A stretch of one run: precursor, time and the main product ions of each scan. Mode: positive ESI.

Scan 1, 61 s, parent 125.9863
# M/Z  Int. (%)
84.9597  100
125.9876  37
110.0066  14
68.9834  5

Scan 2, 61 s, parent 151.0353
# M/Z  Int. (%)
68.9818  100
66.0188  75
110.0080  50
68.0164  19
69.9829  12
70.9801  11
67.0205  10
111.0075  8
112.0069  6

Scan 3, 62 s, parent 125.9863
# M/Z  Int. (%)
84.9594  100
66.0172  14
68.9811  11
112.1117  7
84.0804  5
56.9647  4

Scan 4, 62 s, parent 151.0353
# M/Z  Int. (%)
66.0184  100
68.9819  88
110.0082  47
69.9826  15
67.0203  14
70.9795  10
68.0158  9
112.0057  8
111.0093  8
82.0144  5

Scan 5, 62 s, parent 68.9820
# M/Z  Int. (%)
55.0544  100
57.0584  16
55.9819  8

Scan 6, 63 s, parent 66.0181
# M/Z  Int. (%)
60.5115  100
51.9854  68
50.9885  54
61.0103  47
54.0156  40
56.9640  31
61.5105  28
52.5140  25
56.5136  17
53.5183  16

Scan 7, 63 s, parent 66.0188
# M/Z  Int. (%)
60.5116  100
50.9880  72
51.9844  39
55.5122  19
55.9792  16
62.0215  16
56.0131  14
61.5079  11
61.0103  9
53.0168  9

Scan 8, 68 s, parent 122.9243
# M/Z  Int. (%)
122.9246  100
84.9602  19
68.9822  7
50.9885  7

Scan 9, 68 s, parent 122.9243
# M/Z  Int. (%)
122.9247  100
84.9601  15
69.7365  1

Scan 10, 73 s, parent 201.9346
# M/Z  Int. (%)
201.9337  100
140.9116  3
142.9112  3

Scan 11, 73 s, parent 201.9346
# M/Z  Int. (%)
201.9347  100
140.9117  2

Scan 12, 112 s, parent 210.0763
# M/Z  Int. (%)
210.0765  100
164.0731  17
97.0269  9
195.0853  6
131.0415  4
137.0599  3
73.0281  3
165.0789  2
162.0520  2
177.0372  1

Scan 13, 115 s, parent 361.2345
# M/Z  Int. (%)
204.1242  100
152.0574  53
85.0287  12
145.0489  9
205.1272  7
60.0800  5

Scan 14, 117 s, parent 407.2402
# M/Z  Int. (%)
204.1230  100
205.1219  20
97.0288  11
132.0728  9
145.0482  8
205.0858  7
152.0527  6
85.0293  6
159.1143  5
102.0569  5

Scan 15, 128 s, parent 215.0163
# M/Z  Int. (%)
84.0799  100
97.0373  78
199.1500  38
123.0648  32
112.0747  30
200.0540  28
94.9803  27
152.9804  22
171.0763  21
182.1279  19

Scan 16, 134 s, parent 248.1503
# M/Z  Int. (%)
85.0274  100
248.1497  21
103.0398  20
60.0801  18
189.0746  11
87.0451  6
145.0512  5

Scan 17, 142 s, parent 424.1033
# M/Z  Int. (%)
136.0615  100
259.0379  36
192.0345  26
214.0163  13
156.0120  13
348.0755  12
277.0484  9
241.0334  6
215.0172  5
297.0545  5

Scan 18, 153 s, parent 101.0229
# M/Z  Int. (%)
101.0226  100
73.0284  28
55.0178  17
60.9830  3

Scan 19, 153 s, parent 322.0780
# M/Z  Int. (%)
212.0559  100
84.0435  68
194.0434  46
102.0540  35
240.0504  28
85.0273  20
130.0488  18
258.0566  14
222.0398  12
174.0390  11

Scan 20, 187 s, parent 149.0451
# M/Z  Int. (%)
133.0139  100
149.0459  15
73.0463  14
134.0137  12
75.0250  10
67.0548  5
135.0093  5

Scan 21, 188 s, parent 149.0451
# M/Z  Int. (%)
133.0138  100
73.0466  20
75.0250  11
134.0182  10
149.0450  9
56.0495  6
135.0140  6
114.9989  5

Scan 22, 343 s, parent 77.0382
# M/Z  Int. (%)
77.0380  100
51.0219  25
53.0374  12
50.0152  6
60.9862  3

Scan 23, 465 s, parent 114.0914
# M/Z  Int. (%)
114.0918  100
78.9970  4
88.9317  3
60.0421  3
105.9292  2
97.0269  2
72.9835  1
69.0734  1

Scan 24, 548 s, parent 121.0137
# M/Z  Int. (%)
121.0139  100
87.0256  65

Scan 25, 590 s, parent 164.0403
# M/Z  Int. (%)
164.0409  100
106.0617  31
131.0602  17
84.9589  8
139.0078  6
132.0695  3
120.0414  3
59.0572  3
67.0519  2
133.0812  2

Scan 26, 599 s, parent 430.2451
# M/Z  Int. (%)
216.1242  100
123.1155  21
430.2428  17
159.0633  11
217.1266  9
242.1378  7
81.0711  6
102.0897  5
84.0807  5
124.1196  4

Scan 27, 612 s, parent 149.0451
# M/Z  Int. (%)
133.0134  100
149.0443  17
135.0126  14
73.0463  13
75.0264  9
134.0155  9
66.0178  4

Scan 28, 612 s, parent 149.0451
# M/Z  Int. (%)
133.0132  100
73.0463  19
149.0461  13
135.0117  11
75.0256  4

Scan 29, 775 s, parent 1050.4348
# M/Z  Int. (%)
1046.6841  100
1048.7252  75
1048.1886  70
1047.9077  61
1048.0796  58
1046.1427  58
1048.1287  57
930.0149  57
1046.3236  56

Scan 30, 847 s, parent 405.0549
# M/Z  Int. (%)
405.0551  100
328.0143  14
330.0054  5
219.0056  5
250.9718  4
262.0756  4
261.0746  3
81.0672  2
329.0201  2
185.0402  2

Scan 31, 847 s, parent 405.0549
# M/Z  Int. (%)
405.0545  100
328.0163  14
329.0214  5
330.0089  4
184.0697  3
219.0039  2
296.0379  2
104.1018  2
140.1457  2
89.0627  2

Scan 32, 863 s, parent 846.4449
# M/Z  Int. (%)
119.0854  100
415.2138  51
135.0800  19
281.1399  12
416.2144  11
120.0894  9
184.0725  5

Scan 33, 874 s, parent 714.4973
# M/Z  Int. (%)
282.2802  100
283.2836  18
300.2904  12
184.0743  10

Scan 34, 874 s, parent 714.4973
# M/Z  Int. (%)
282.2813  100
283.2832  19
300.2914  11
184.0735  6

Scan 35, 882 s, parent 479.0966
# M/Z  Int. (%)
479.0963  100
402.0583  9
184.0317  6
104.1056  6
341.3064  4
293.0427  3
403.0558  3
103.0153  3
62.0574  3
415.2237  3

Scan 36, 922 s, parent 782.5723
# M/Z  Int. (%)
782.5724  100
184.0741  6

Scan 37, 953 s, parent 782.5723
# M/Z  Int. (%)
782.5711  100
184.0725  4

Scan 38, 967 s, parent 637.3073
# M/Z  Int. (%)
581.2438  100
582.2478  46
637.3046  32
525.1793  26
184.0730  26
393.0876  14
583.2507  13
337.0222  10
57.0681  9
526.1865  7

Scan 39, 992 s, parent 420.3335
# M/Z  Int. (%)
171.1389  100
57.0694  21
172.1419  20

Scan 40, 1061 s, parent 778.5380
# M/Z  Int. (%)
184.0745  100
146.9823  14
778.5389  12
595.4727  10
86.0970  8
719.4606  7

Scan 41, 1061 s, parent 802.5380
# M/Z  Int. (%)
184.0743  100
86.0955  15
146.9833  15
745.4798  14
621.4839  9
743.4614  7
619.4711  6
185.0765  5
802.5341  5

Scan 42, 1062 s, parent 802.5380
# M/Z  Int. (%)
184.0736  100
86.0965  21
146.9809  17
745.4753  14
621.4832  14
802.5319  8
619.4703  8
746.4805  8
622.4928  6
743.4673  5

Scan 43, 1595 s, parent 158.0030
# M/Z  Int. (%)
158.0028  100
116.9753  14
96.9618  12
142.9913  3
117.9561  3
117.9335  2
125.9657  2
137.9449  2
114.9705  1

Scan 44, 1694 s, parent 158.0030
# M/Z  Int. (%)
158.0034  100
116.9765  17
96.9612  9
139.9642  4
138.9623  3
117.9341  1
72.9836  1

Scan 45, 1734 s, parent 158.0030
# M/Z  Int. (%)
158.0024  100
116.9763  20
96.9613  7
72.9894  5
117.9297  3
129.9602  3
106.9936  2
115.0898  2
60.9861  2

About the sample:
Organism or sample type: Homo sapiens
Mass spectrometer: 6545 Q-TOF LC/MS
Dose: 10 uM
Treatment: DRB18
Material: lung cancer cell lysate
Time: 48 hours
Strain: A549
Title: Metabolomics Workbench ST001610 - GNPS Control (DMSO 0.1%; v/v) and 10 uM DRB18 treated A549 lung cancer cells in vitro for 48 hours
